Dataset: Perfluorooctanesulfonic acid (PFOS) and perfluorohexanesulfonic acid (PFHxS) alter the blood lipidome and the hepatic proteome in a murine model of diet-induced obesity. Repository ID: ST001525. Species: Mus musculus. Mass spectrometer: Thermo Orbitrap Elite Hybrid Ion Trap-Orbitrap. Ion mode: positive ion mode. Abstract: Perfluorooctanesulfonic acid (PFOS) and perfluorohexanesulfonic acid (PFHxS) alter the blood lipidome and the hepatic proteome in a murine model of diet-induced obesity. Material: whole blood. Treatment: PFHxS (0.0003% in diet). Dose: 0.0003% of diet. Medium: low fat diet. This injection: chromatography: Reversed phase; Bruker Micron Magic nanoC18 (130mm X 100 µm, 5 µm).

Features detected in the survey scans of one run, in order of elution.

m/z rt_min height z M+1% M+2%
392.288 32.61 9.6e2 - - -
690.391 32.61 9.0e2 - - -
367.136 32.61 6.6e2 - - -
657.387 32.65 1.8e3 2 58 -
709.927 32.65 1.5e3 - - -
666.402 32.65 9.5e2 - - -
663.885 32.65 6.9e2 - - -
700.433 32.65 6.7e2 - - -
679.902 32.67 1.3e3 - - -
685.897 32.67 1.1e3 - - -
617.179 32.67 8.4e2 - - -
397.183 32.67 7.3e2 - - -
540.159 32.69 1.3e3 - - -
718.459 32.69 8.4e2 - - -
661.250 32.69 7.0e2 - - -
527.069 32.69 6.5e2 - - -
580.105 32.72 2.2e3 - - -
727.447 32.72 1.5e3 - - -
729.923 32.72 1.1e3 2 56 -
611.356 32.72 7.6e2 - - -
679.400 32.74 2.2e3 1 26 -
701.413 32.74 2.1e3 2 65 -
712.405 32.74 1.2e3 - - -
705.434 32.74 1.1e3 2 77 -
710.429 32.74 1.1e3 - - -
601.088 32.74 9.4e2 - - -
707.910 32.74 9.4e2 2 87 -
768.980 32.74 7.8e2 - - -
751.937 32.74 7.3e2 - - -
616.139 32.78 1.2e3 - - -
368.241 32.78 6.8e2 - - -
539.162 32.80 3.5e3 - - -
846.506 32.80 8.0e2 - - -
723.426 32.83 1.7e3 2 72 -
731.940 32.83 1.6e3 2 66 -
762.484 32.83 8.7e2 - - -
682.921 32.83 6.9e2 - - -
725.455 32.83 6.4e2 - - -
507.101 32.85 1.3e3 - - -
631.353 32.85 1.3e3 - - -
